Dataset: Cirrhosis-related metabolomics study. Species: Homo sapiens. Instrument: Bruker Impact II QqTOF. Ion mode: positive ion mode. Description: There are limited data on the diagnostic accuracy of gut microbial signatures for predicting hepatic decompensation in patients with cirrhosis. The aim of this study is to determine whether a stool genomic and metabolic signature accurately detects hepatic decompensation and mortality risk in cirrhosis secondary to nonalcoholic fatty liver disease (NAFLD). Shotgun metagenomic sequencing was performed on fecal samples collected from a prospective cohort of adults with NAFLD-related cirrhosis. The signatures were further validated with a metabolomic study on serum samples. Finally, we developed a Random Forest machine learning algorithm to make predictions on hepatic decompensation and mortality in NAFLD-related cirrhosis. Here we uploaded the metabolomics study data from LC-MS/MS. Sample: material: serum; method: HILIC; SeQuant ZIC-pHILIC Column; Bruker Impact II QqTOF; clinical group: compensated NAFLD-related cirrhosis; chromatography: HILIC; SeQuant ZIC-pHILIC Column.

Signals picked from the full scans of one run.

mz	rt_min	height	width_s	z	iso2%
496.513	5.63	1.3e3	29	-	-
548.378	5.69	2.4e3	78	-	-
979.671	5.69	1.4e3	12	-	-
542.331	5.69	8.8e2	43	-	-
526.301	5.73	2.2e3	18	-	-
562.358	5.73	2.0e3	29	1	-
959.643	5.73	1.5e3	21	-	-
980.608	5.73	1.3e3	43	1	-
904.579	5.73	1.2e3	66	-	-
509.351	5.73	9.5e2	46	-	-
583.333	5.73	8.9e2	40	-	-
206.087	5.73	8.6e2	12	-	-
973.639	5.73	8.3e2	12	-	-
936.633	5.73	5.1e2	57	-	-
958.624	5.78	2.0e3	49	-	-
438.305	5.78	1.9e3	18	-	-
960.640	5.78	1.6e3	49	-	-
982.624	5.78	1.4e3	66	1	-
978.596	5.78	1.3e3	46	-	-
585.342	5.78	1.1e3	35	-	-
104.110	5.78	1.0e3	29	-	-
287.244	5.78	7.7e2	83	-	-
602.347	5.78	7.5e2	12	-	-
503.301	5.78	6.3e2	12	-	-
463.298	5.78	6.0e2	15	-	-
538.357	5.78	5.4e2	32	-	-
920.608	5.78	5.3e2	26	-	-
478.300	5.83	2.1e3	21	1	-
512.343	5.83	2.0e3	38	-	-
184.078	5.83	1.1e3	60	-	-
878.562	5.83	5.0e2	21	-	-
496.557	5.83	4.9e2	21	-	-
477.289	5.88	2.0e3	85	-	-
935.628	5.88	1.9e3	46	-	-
644.405	5.88	1.3e3	23	-	-
588.377	5.88	1.1e3	32	-	-
976.655	5.88	7.5e2	15	-	-
928.577	5.88	5.3e2	32	-	-
430.292	5.88	5.1e2	20	-	-
892.590	5.88	5.0e2	26	-	-
457.317	5.88	4.6e2	18	-	-
167.061	5.93	2.6e3	12	-	-
586.365	5.93	1.9e3	29	-	-
466.333	5.93	1.3e3	17	-	-
478.335	5.93	1.0e3	24	-	-
212.109	5.93	9.8e2	12	-	-
629.403	5.93	9.4e2	18	-	-
79.078	5.93	8.4e2	85	-	-
549.382	5.93	8.1e2	48	-	-
173.026	5.93	7.9e2	77	-	-
905.584	5.93	7.7e2	60	-	-
483.259	5.93	7.6e2	49	-	-
507.372	5.93	7.1e2	35	-	-
979.686	5.93	7.0e2	20	-	-
574.369	5.93	6.4e2	20	-	-
798.578	5.93	6.1e2	29	-	-
984.638	5.93	5.8e2	23	-	-
423.293	5.93	5.1e2	35	-	-
457.239	5.93	4.8e2	23	-	-
550.394	5.98	2.5e3	91	-	-
584.345	5.98	2.1e3	38	-	-
313.280	5.98	1.8e3	77	-	-
269.065	5.98	1.1e3	14	-	-
957.613	5.98	1.1e3	60	-	-
500.285	5.98	9.5e2	85	-	-
337.281	5.98	6.8e2	20	-	-
680.487	5.98	4.5e2	20	-	-
419.263	6.03	2.5e3	85	-	-
116.074	6.03	2.1e3	14	-	-
220.124	6.03	1.7e3	20	-	-
538.396	6.03	8.6e2	77	-	-
699.452	6.03	8.0e2	17	-	-
847.520	6.03	4.9e2	12	-	-
84.083	6.03	4.2e2	23	-	-
632.409	6.08	2.1e3	17	1	-
426.270	6.08	1.2e3	57	-	-
615.383	6.08	1.2e3	17	-	-
439.289	6.08	1.2e3	75	-	-
616.386	6.08	9.2e2	20	-	-
73.068	6.12	2.7e3	88	-	-
103.115	6.12	1.0e3	63	-	-
585.351	6.12	9.6e2	40	-	-
478.339	6.12	9.2e2	40	-	-
496.059	6.12	4.3e2	17	-	-
132.070	6.17	1.5e3	14	-	-
114.059	6.17	1.1e3	28	-	-
90.058	6.17	8.0e2	17	-	-
536.385	6.17	6.5e2	31	-	-
339.296	6.17	6.5e2	77	-	-
761.601	6.17	5.9e2	26	-	-
609.405	6.17	5.5e2	57	-	-
456.315	6.22	1.7e3	83	-	-
478.299	6.22	1.4e3	62	-	-
440.287	6.22	5.4e2	46	-	-
554.399	6.27	1.1e3	81	1	-
461.272	6.27	1.1e3	80	-	-
121.126	6.27	1.1e3	88	-	-
421.278	6.27	1.0e3	88	-	-
484.375	6.27	8.0e2	74	-	-
961.640	6.27	7.6e2	34	-	-
175.101	6.27	7.5e2	51	-	-
705.585	6.27	5.6e2	14	-	-
441.247	6.32	1.5e3	77	-	-
154.066	6.32	1.2e3	11	-	-
157.090	6.32	7.9e2	40	-	-
808.591	6.32	5.9e2	63	-	-
395.250	6.32	5.2e2	40	-	-
436.261	6.36	1.8e3	85	-	-
460.262	6.36	1.6e3	80	-	-
141.070	6.36	1.1e3	28	-	-
155.979	6.36	8.3e2	34	-	-
496.498	6.36	4.9e2	26	-	-
477.158	6.41	1.2e3	16	-	-
760.598	6.41	9.2e2	26	1	-
420.268	6.41	8.0e2	31	-	-
494.187	6.41	6.2e2	12	-	-
453.288	6.45	1.6e3	80	-	-
391.231	6.45	9.8e2	103	-	-
337.280	6.45	9.6e2	76	-	-
215.134	6.45	8.4e2	57	-	-
457.244	6.45	6.2e2	40	-	-
151.102	6.45	5.8e2	23	-	-
233.146	6.45	5.2e2	22	-	-
394.250	6.50	2.2e3	85	-	-
496.213	6.50	9.1e2	20	-	-
152.074	6.50	6.5e2	23	-	-
590.314	6.50	5.6e2	17	-	-
961.655	6.50	5.5e2	23	-	-
191.168	6.55	1.0e3	34	-	-
869.502	6.55	7.4e2	51	-	-
908.596	6.55	6.9e2	14	-	-
509.833	6.55	6.2e2	28	-	-
496.103	6.55	5.5e2	29	-	-
144.986	6.55	5.3e2	54	-	-
409.242	6.59	1.3e3	83	-	-
228.202	6.59	9.5e2	85	-	-
519.336	6.59	6.8e2	42	-	-
155.015	6.59	6.6e2	63	-	-
483.256	6.59	5.4e2	31	-	-
729.605	6.59	5.2e2	37	-	-
429.288	6.64	2.0e3	83	-	-
589.308	6.64	9.3e2	51	-	-
810.612	6.64	7.9e2	144	-	-
516.833	6.64	7.9e2	25	-	-
125.075	6.64	7.2e2	39	-	-
523.310	6.64	6.7e2	20	-	-
240.108	6.69	2.4e3	14	-	-
257.119	6.69	1.8e3	14	-	-
180.092	6.69	7.1e2	14	-	-
629.410	6.69	4.6e2	23	-	-
144.070	6.73	1.4e3	29	-	-
572.373	6.73	1.3e3	63	2	-
512.368	6.73	1.1e3	45	-	-
628.398	6.73	7.6e2	29	-	-
676.556	6.73	6.4e2	95	-	-
144.106	6.73	5.8e2	42	-	-
975.681	6.73	5.7e2	17	-	-
311.205	6.73	5.1e2	40	-	-
128.075	6.78	1.8e3	14	-	-
186.118	6.78	1.8e3	14	-	-
660.403	6.78	1.8e3	17	1	-
565.364	6.78	8.5e2	28	2	-
635.412	6.78	5.7e2	26	-	-
705.591	6.78	5.3e2	17	-	-
315.238	6.78	4.8e2	31	-	-
98.516	6.78	4.1e2	20	-	-
627.909	6.83	1.1e3	29	-	-
586.364	6.83	8.1e2	34	-	-
168.073	6.83	7.1e2	29	-	-
552.408	6.83	6.3e2	45	-	-
197.122	6.83	6.0e2	63	-	-
146.984	6.83	5.2e2	14	-	-
659.384	6.88	1.6e3	17	-	-
358.119	6.88	1.0e3	15	-	-
496.201	6.88	5.9e2	20	-	-
684.942	6.88	5.9e2	20	-	-
116.075	6.88	5.0e2	23	-	-
692.450	6.88	4.7e2	12	-	-
594.370	6.88	4.1e2	23	-	-
845.511	6.88	3.9e2	14	-	-
182.086	6.93	2.3e3	15	-	-
271.099	6.93	1.6e3	12	-	-
375.147	6.93	6.3e2	12	-	-
621.402	6.93	5.8e2	26	-	-
683.439	6.93	5.4e2	17	-	-
115.042	6.98	1.1e3	14	-	-
86.063	6.98	7.4e2	11	-	-
131.122	6.98	7.2e2	80	-	-
90.058	6.98	6.4e2	14	-	-
132.070	7.02	1.9e3	17	-	-
641.371	7.02	1.5e3	14	-	-
121.033	7.06	1.3e3	17	-	-
196.066	7.06	8.0e2	37	-	-
458.212	7.06	7.6e2	11	-	-
439.285	7.06	5.6e2	19	-	-
115.054	7.16	1.3e3	14	-	-
499.321	7.16	1.2e3	17	-	-
257.005	7.16	7.4e2	14	-	-
928.377	7.20	2.0e3	17	1	77
469.274	7.20	1.3e3	17	-	-
